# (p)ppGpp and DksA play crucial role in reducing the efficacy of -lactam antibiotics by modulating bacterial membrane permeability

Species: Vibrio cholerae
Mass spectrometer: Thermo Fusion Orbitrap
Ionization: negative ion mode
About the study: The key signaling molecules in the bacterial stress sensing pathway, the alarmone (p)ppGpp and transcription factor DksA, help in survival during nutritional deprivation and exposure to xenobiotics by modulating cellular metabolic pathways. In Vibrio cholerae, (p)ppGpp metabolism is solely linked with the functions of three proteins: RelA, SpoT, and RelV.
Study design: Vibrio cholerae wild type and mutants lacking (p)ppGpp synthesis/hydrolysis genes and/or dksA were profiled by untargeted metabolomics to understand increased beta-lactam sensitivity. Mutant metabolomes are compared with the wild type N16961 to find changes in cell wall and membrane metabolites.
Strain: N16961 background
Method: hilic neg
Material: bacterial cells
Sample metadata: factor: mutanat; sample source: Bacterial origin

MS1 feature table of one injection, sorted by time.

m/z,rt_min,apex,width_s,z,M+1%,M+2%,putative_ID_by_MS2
149.0276,1.41,2.5e5,16,1,6,6,
511.3503,1.41,1.5e5,9,1,30,-,
531.2554,1.41,9.9e4,9,1,23,92,
614.2734,1.41,9.6e4,9,2,49,-,
217.0031,1.41,9.2e4,20,-,-,-,
338.2451,1.41,8.1e4,11,1,20,-,
117.0556,1.41,7.5e4,16,-,-,-,
374.2218,1.44,2.0e6,16,1,20,33,
285.1822,1.44,6.6e5,14,1,14,-,C14H25N2O4-
141.0168,1.44,3.2e5,39,1,5,-,
418.1713,1.44,1.6e5,11,1,19,102,
225.1609,1.44,8.8e4,14,1,14,-,
261.1377,1.47,6.3e5,14,1,13,34,
401.2407,1.47,2.1e5,16,1,17,-,
134.0471,1.47,1.4e5,19,1,6,-,C5H4N5-
296.0824,1.47,1.3e5,16,1,12,4,
514.3248,1.47,1.2e5,16,1,23,-,
342.0879,1.47,1.1e5,16,1,12,-,C12H16N5O5S-
87.0086,1.47,8.8e4,18,-,-,-,
142.9751,1.50,2.7e5,21,1,4,8,
356.1036,1.50,2.3e5,16,1,14,4,
127.0011,1.50,8.1e4,21,-,-,-,
128.9594,1.53,7.3e4,20,-,-,-,
147.0661,1.56,3.3e5,16,1,6,-,C6H11O4-
158.9889,1.59,7.8e4,39,-,-,-,
125.0355,1.59,7.1e4,14,-,-,-,
118.9306,1.59,6.7e4,16,-,-,-,
116.9284,1.64,1.2e5,21,-,-,-,
195.8108,1.64,8.1e4,9,-,-,-,
255.8222,1.64,7.6e4,7,-,-,-,
257.8193,1.64,6.6e4,7,-,-,-,
136.8916,1.67,1.5e5,16,-,-,-,
332.6970,1.67,1.4e5,9,-,-,-,
258.7643,1.67,1.4e5,9,-,-,-,
334.6942,1.67,1.2e5,9,-,-,-,
256.7672,1.67,1.0e5,9,-,-,-,
197.8079,1.67,9.8e4,11,-,-,-,
260.7615,1.67,8.2e4,9,-,-,-,
330.6999,1.67,8.0e4,9,-,-,-,
316.7230,1.67,5.9e4,9,-,-,-,
408.6269,1.67,5.8e4,9,-,-,-,
332.0592,1.70,5.8e5,11,1,12,35,
134.8945,1.70,4.7e5,21,-,-,-,
160.8419,1.70,2.1e5,20,-,-,-,
162.8390,1.70,2.0e5,23,1,4,40,
92.9278,1.70,2.0e5,20,-,-,-,
94.9249,1.70,1.3e5,23,-,-,-,
182.8345,1.70,1.0e5,11,-,-,-,
184.8315,1.70,1.0e5,11,-,-,-,
220.9710,1.70,9.4e4,14,-,-,-,
162.8422,1.70,8.5e4,12,-,-,-,
293.0548,1.70,5.7e4,16,1,13,38,
112.8959,1.73,1.0e5,64,-,-,-,
108.9018,1.76,9.2e5,66,-,-,-,
110.8988,1.76,6.5e5,64,-,-,-,
309.0843,1.76,1.1e5,23,1,16,-,C12H13N4O6-
111.0198,1.82,8.4e5,16,1,5,1,
165.0192,1.94,3.1e5,12,1,7,-,C8H5O4-
452.2785,2.12,1.1e5,11,1,24,-,LPE 16:0; C21H44NO7P [M-H]-
450.2629,2.15,7.4e4,14,1,25,-,LPE 16:1; C21H42NO7P [M-H]-
836.6753,2.21,8.4e4,36,-,-,-,
838.6723,2.27,7.5e4,37,-,-,-,
837.5073,2.30,6.9e4,36,-,-,-,
838.0064,2.33,1.7e5,37,-,-,-,
837.0081,2.35,1.0e5,36,3,81,-,
694.6675,2.35,9.4e4,36,-,-,-,
464.9866,2.35,6.3e4,36,1,20,-,
70.9459,2.38,5.1e5,39,-,-,-,
695.9988,2.38,8.0e4,36,-,-,-,
838.5056,2.38,6.2e4,32,1,68,-,
693.3361,2.38,5.8e4,37,1,27,-,
87.9724,2.41,2.5e5,36,-,-,-,
140.9757,2.44,5.4e5,28,-,-,-,
142.9727,2.44,5.2e5,28,-,-,-,
195.9761,2.44,2.6e5,28,-,-,-,
193.9791,2.44,2.0e5,28,-,-,-,
123.9491,2.44,1.8e5,34,-,-,-,
125.9462,2.44,1.8e5,36,-,-,-,
144.9698,2.44,1.8e5,28,-,-,-,
89.9695,2.44,1.7e5,36,-,-,-,
197.9732,2.44,1.4e5,28,-,-,-,
836.0095,2.44,1.2e5,36,-,-,-,
94.9903,2.44,1.2e5,28,-,-,-,
694.0018,2.44,9.2e4,36,-,-,-,
462.9896,2.44,8.9e4,37,1,41,-,
695.3331,2.44,8.9e4,37,1,15,53,
840.0035,2.44,8.8e4,37,1,25,-,
329.4829,2.44,8.1e4,28,-,-,-,
330.4815,2.44,7.9e4,27,-,-,-,
301.9827,2.44,7.3e4,28,-,-,-,
106.9226,2.44,6.7e4,28,-,-,-,
354.9860,2.44,6.5e4,25,-,-,-,
303.9798,2.44,6.4e4,28,-,-,-,
498.9908,2.44,6.2e4,36,-,-,-,
127.9432,2.44,6.2e4,34,-,-,-,
499.6566,2.44,6.1e4,28,-,-,-,
248.9795,2.44,5.9e4,28,-,-,-,
696.6645,2.44,5.8e4,36,-,-,-,
72.9429,2.47,4.3e5,39,-,-,-,
80.9747,2.47,1.8e5,25,-,-,-,
82.9717,2.47,9.0e4,25,-,-,-,
328.4844,2.47,8.3e4,27,-,-,-,
409.9863,2.47,8.1e4,36,-,-,-,
74.9400,2.47,7.9e4,39,-,-,-,
839.0053,2.47,7.6e4,36,3,84,-,
356.9831,2.47,6.7e4,28,-,-,-,
108.9196,2.47,6.2e4,34,-,-,-,
117.0192,2.50,3.2e5,16,1,5,-,C4H5O4-
410.2218,2.50,2.0e5,7,1,23,32,
116.0351,2.50,8.5e4,18,-,-,-,C4H6NO3-
102.0195,2.50,6.1e4,20,-,-,-,
144.0301,2.53,1.1e5,9,-,-,-,C5H6NO4-
128.0352,2.53,7.5e4,20,-,-,-,
112.9854,2.53,6.1e4,28,-,-,-,
101.0242,2.56,3.2e5,9,1,5,-,C4H5O3-
134.0471,2.56,2.0e5,11,1,6,-,
241.1195,2.56,1.2e5,9,-,-,-,
115.0035,2.56,1.1e5,9,-,-,-,
129.0556,2.56,7.5e4,30,-,-,-,
135.0311,2.59,1.7e6,14,1,5,-,C5H3N4O-
257.0435,2.59,9.3e5,11,1,9,34,
360.0718,2.59,5.5e5,14,1,15,34,C12H15ClN5O6-
324.0951,2.59,5.1e5,20,1,13,-,C12H14N5O6-
134.8945,2.59,4.6e5,28,-,-,-,
160.8419,2.59,2.8e5,27,-,-,-,
110.9756,2.59,2.8e5,5,-,-,-,
162.8390,2.59,2.8e5,27,1,3,36,
80.9650,2.59,2.5e5,5,-,-,-,
171.0078,2.59,1.9e5,14,-,-,-,
136.8915,2.59,1.3e5,32,-,-,-,
162.8422,2.59,1.1e5,14,-,-,-,
220.9711,2.59,7.0e4,27,-,-,-,
173.0049,2.59,6.2e4,14,-,-,-,
122.0246,2.62,6.0e6,7,1,6,-,
279.0391,2.62,1.1e6,14,1,10,34,
302.0663,2.62,4.4e5,21,1,11,32,
243.0624,2.62,1.5e5,14,1,9,-,C9H11N2O6-
229.1558,2.62,1.3e5,7,1,13,-,C11H21N2O3-
182.8345,2.62,9.5e4,34,-,-,-,
257.1144,2.62,9.0e4,9,-,-,-,
133.0505,2.62,8.8e4,16,-,-,-,
339.2001,2.62,8.5e4,7,-,-,-,
184.8315,2.62,8.4e4,35,-,-,-,
265.1481,2.62,6.9e4,7,-,-,-,
195.9573,2.62,5.7e4,7,-,-,-,
145.0505,2.65,6.8e5,7,1,7,-,C6H9O4-
232.0828,2.65,6.8e4,9,-,-,-,
282.8965,2.65,6.3e4,12,-,-,-,
320.8703,2.65,6.2e4,12,-,-,-,
155.0097,2.68,2.6e6,7,1,5,-,C5H3N2O4-
111.0198,2.68,1.7e6,7,1,4,1,
399.0795,2.68,1.2e5,7,-,-,-,
89.0242,2.71,4.3e6,9,1,3,1,C3H5O3-
330.6998,2.71,7.1e4,34,-,-,-,
189.0339,2.74,1.3e5,7,-,-,-,C6H9N2O3S-
329.1104,2.74,9.5e4,9,-,-,-,
162.9569,2.74,9.3e4,9,-,-,-,
103.0399,2.74,7.8e4,9,-,-,-,
227.1038,2.77,3.4e5,7,1,11,-,
263.0806,2.77,6.3e4,7,-,-,-,
325.0792,2.80,4.1e5,7,1,14,-,C12H13N4O7-
130.0144,2.80,6.9e4,7,-,-,-,
434.2663,2.83,7.0e5,7,1,24,-,
410.2218,2.83,6.9e5,7,-,-,-,
374.2451,2.83,6.8e5,7,1,23,-,
420.2506,2.83,2.8e5,7,-,-,-,
719.4875,2.83,2.7e5,7,1,41,11,PG 32:1; C38H73O10P [M-H]-
325.1845,2.83,1.9e5,7,1,18,-,
116.9284,2.83,1.6e5,32,-,-,-,
745.5030,2.83,1.4e5,7,1,39,-,PG 34:2; C40H75O10P [M-H]-
332.6970,2.83,1.3e5,35,-,-,-,
258.7643,2.83,1.3e5,34,-,-,-,
339.2001,2.83,1.1e5,7,-,-,-,
256.7672,2.83,9.0e4,35,-,-,-,
717.4715,2.83,8.5e4,7,1,41,-,
260.7615,2.83,7.8e4,32,-,-,-,
473.2182,2.83,7.8e4,9,-,-,-,
230.1035,2.83,7.2e4,7,-,-,-,
265.1481,2.83,6.8e4,7,-,-,-,
411.1079,2.83,6.3e4,21,1,20,34,
316.7230,2.83,6.1e4,34,-,-,-,
406.6296,2.83,5.9e4,34,-,-,-,
334.6942,2.86,1.0e5,35,-,-,-,
255.8222,2.89,9.2e4,18,-,-,-,
197.8079,2.89,8.6e4,67,-,-,-,
257.8193,2.89,7.7e4,21,-,-,-,
144.1109,2.89,6.6e4,41,-,-,-,
142.9751,2.92,2.0e5,34,-,-,-,
155.0349,2.92,5.9e4,7,-,-,-,C7H7O4-
195.8108,2.95,6.7e4,66,-,-,-,
274.0935,2.98,2.8e6,9,1,12,1,C11H16NO7-
310.0701,2.98,4.1e5,9,1,13,33,C11H17ClNO7-
337.0891,2.98,2.0e5,9,1,12,-,C11H17N2O10-
138.0195,3.01,4.5e5,41,-,-,-,
202.0722,3.01,1.1e5,7,-,-,-,
131.0348,3.01,1.0e5,11,-,-,-,C5H7O4-
143.1076,3.04,7.4e5,41,-,-,-,C8H15O2-
160.0614,3.06,7.3e5,9,1,6,-,C6H10NO4-
141.0168,3.06,2.6e5,37,-,-,-,
218.1035,3.09,1.6e6,7,1,11,-,
